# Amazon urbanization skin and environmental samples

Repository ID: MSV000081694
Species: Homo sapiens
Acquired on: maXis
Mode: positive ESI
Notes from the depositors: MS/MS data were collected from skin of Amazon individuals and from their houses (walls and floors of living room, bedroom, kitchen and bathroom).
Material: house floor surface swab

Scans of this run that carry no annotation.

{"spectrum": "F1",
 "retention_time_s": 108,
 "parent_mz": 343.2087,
 "mz": [183.0993,182.0857,184.0977,287.0408,291.9760,221.1543,165.0519,260.0703,181.0555,199.0967,225.1128,295.0770,327.1809,181.0930,265.0989,259.1157,165.0876,164.0675,172.0981,224.9726,341.2574,156.1368,209.1386,231.0967,179.0734,185.1093,210.9134,264.1514,127.1126,157.0875,231.1360,182.7850,239.0765,280.1543,181.0742,191.0526],
 "i": [100,12,12,10,10,10,9,9,9,9,9,9,9,9,9,8,8,8,8,7,7,7,7,7,7,7,7,7,7,7,7,7,7,6,6,6]}

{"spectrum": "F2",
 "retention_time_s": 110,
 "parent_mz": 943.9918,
 "mz": [943.9955,617.5685,726.0173,507.4850,343.0964,384.9151,679.9236,345.9525,599.9500,532.8102,686.0648,531.0037,656.3788,762.5865,487.5845,563.9048,815.6778,751.1067,495.1554,507.1044,547.1539,563.4753,617.0350,545.2954,578.4288,673.1240,647.1215,729.2509,757.3526,339.1126,769.1004,579.0027,466.6767,795.0630,933.4716,381.1178],
 "i": [100,34,34,30,29,28,28,27,26,25,25,24,24,24,24,24,24,23,22,22,22,22,22,20,20,19,18,18,18,17,17,16,16,16,15,14]}

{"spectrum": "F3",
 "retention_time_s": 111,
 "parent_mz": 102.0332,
 "mz": [79.0175,88.0232,100.0357,84.9605,97.0275],
 "i": [100,74,47,36,33]}

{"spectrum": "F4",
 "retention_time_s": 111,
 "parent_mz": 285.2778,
 "mz": [285.2755,115.0562,181.0583,170.0389,200.0878,182.0548,183.1078,161.0968,199.0655,103.0708,177.0521,198.0654,263.0026,222.0572,116.0285,169.0449,171.0644,233.1202,273.1676,127.0791,163.1471,227.0674,120.9580,225.1786,249.1869,265.1445,177.0786,251.1301,93.0688,245.0959,265.9187,245.0306,131.0996,237.0645,97.0656,200.0231],
 "i": [100,43,43,39,39,35,35,33,33,32,32,32,31,31,30,29,29,29,29,28,28,28,28,27,27,26,26,26,25,24,24,24,23,23,21,21]}

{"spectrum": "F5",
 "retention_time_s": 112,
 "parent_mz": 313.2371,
 "mz": [313.2336,157.0863,183.0995,187.0647,113.0583,182.0846,149.0597,311.2251,176.0325,219.2105,275.1987,193.1516,213.1600,95.0877,174.0415,173.1326,194.9386,167.0425,284.0579,179.0044,127.1082,179.1800,311.1129,195.8696,184.0317,128.0851,294.1987,83.0818,121.1002,207.0339,267.0091,209.1158,185.1094,197.9563,204.0924,234.0651],
 "i": [100,86,80,73,65,59,59,53,52,52,49,48,48,47,47,46,46,46,46,45,43,43,43,42,41,40,40,38,38,36,36,34,33,33,33,33]}

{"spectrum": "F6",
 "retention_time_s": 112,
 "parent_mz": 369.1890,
 "mz": [211.0580,209.0765,213.1133,157.0827,285.1177,174.0887,83.0854,313.0972,259.1064,95.0838,179.0895,268.0529,293.1494,280.2045,177.0574,354.0342,187.0946,195.0358,207.0596,262.7866,285.0774,236.1043,339.1053,129.0521,155.1052,291.1208,256.0593,165.0546,181.0824,155.0310,345.1025,359.0003,168.9209,235.1187,349.1916,351.2655],
 "i": [100,88,77,66,65,58,52,51,49,48,48,45,45,44,43,43,43,43,43,43,42,40,40,39,39,39,38,37,37,37,37,37,36,35,35,34]}

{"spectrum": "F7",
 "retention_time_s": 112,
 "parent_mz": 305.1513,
 "mz": [238.0794,220.0706,137.0602,278.0953,245.0679,221.9890,87.0457,241.0573,142.0945,191.0693,213.0555,288.1131,281.0570,151.0405,172.0279,263.1187,133.1035,159.1145,287.0714,303.2281,187.0592,189.0740,205.0762,290.2768,185.0796,247.0825,192.1067,125.0634,199.0767,283.0871,287.1421,117.0910,264.0288,216.0519,169.0423,163.0379],
 "i": [100,97,89,73,71,67,65,65,62,62,61,61,59,58,58,56,54,53,53,53,50,50,50,50,50,49,48,47,47,46,45,43,41,40,39,38]}

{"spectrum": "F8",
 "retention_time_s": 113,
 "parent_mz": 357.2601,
 "mz": [357.2626,183.1031,355.2790,179.0362,157.0829,171.0539,225.1099,213.0321,197.0816,245.0696,207.0623,186.0381,185.0443,185.1038,235.1337,341.1142,186.0924,189.0000,203.0229,311.0740,197.0574,243.0428,209.1532,355.1532,254.2205,271.0915,156.0573,223.0946,281.1635,304.9196,339.1014,234.0467,236.0858,323.2241,336.0405,206.0737],
 "i": [100,97,66,61,54,49,46,41,40,39,38,35,34,33,33,33,33,33,33,33,32,32,31,30,30,30,29,28,28,28,28,27,27,27,27,26]}

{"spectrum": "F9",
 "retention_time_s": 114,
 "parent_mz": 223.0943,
 "mz": [223.0965,135.0786,93.0746,109.0627,125.0936,190.0319,205.1217,133.0575,153.0521,131.9751,123.0763,178.0826,183.0190,205.0705,167.0733,178.1330,105.0684,201.0732,207.1397,153.0914,97.9706,141.9547,200.9886,176.1090,181.0824,207.0996,172.0852,193.1551,217.8997,183.0958,163.0734,219.1045,216.2711,163.1166,155.1572],
 "i": [100,27,24,22,20,20,18,17,16,16,16,16,16,15,15,15,14,14,14,13,12,12,12,12,12,11,11,11,11,10,9,9,9,9,8]}

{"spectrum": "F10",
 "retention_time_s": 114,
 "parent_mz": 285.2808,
 "mz": [225.1081,245.0585,171.0852,139.1195,162.0823,229.0915,208.0764,235.0973,88.0800,155.0705,265.2642,209.0468,211.0637,169.0836,226.0864,97.0303,267.0772,267.2397,150.1441,255.0740,91.0280,163.0810,268.0854,269.2128,103.0769,167.1530,246.0648,266.0872,134.0662,191.1077,133.0874,171.1112,165.1286,216.0460,199.0710,210.9077],
 "i": [100,87,83,72,70,65,64,64,63,63,63,62,62,61,61,60,60,60,58,58,57,56,56,56,53,52,52,52,51,51,49,49,48,47,46,45]}

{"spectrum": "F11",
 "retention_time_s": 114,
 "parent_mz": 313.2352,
 "mz": [313.2339,183.1057,81.0843,242.9437,99.0796,209.0784,272.2647,169.0862,253.0903,252.0950,271.0458,297.1795,211.1821,240.1044,143.1082,290.0566,161.0286,245.0647,279.1472,294.2126,223.0506,98.9708,277.1810,213.0583,157.0866,195.9864,218.1227,283.1673,311.2671,195.0940,277.1479,255.0232,151.0786,198.0625,260.9913,277.2141],
 "i": [100,37,33,29,28,27,27,26,26,25,25,25,24,24,24,24,23,23,23,22,22,21,21,21,20,20,20,20,20,20,20,19,18,18,18,18]}

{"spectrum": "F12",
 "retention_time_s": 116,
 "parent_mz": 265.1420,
 "mz": [265.1405,231.0304,151.0688,205.1314,231.1332,129.0499,207.0996,187.0945,223.0328,188.0911,210.0828,248.1147,125.0945,123.1212,193.0695,240.9893,171.0826,239.0152,135.0832,178.1012,205.0961,195.9753,204.1065,221.1574,247.1113,163.1064,219.0192,161.0311,211.2052,239.0367,249.0237,126.9738,195.9447,195.1079,125.0612,173.0933],
 "i": [100,28,25,23,22,22,22,21,21,20,20,20,19,19,19,19,19,19,18,18,18,18,18,18,18,17,17,17,17,17,17,15,15,15,15,14]}
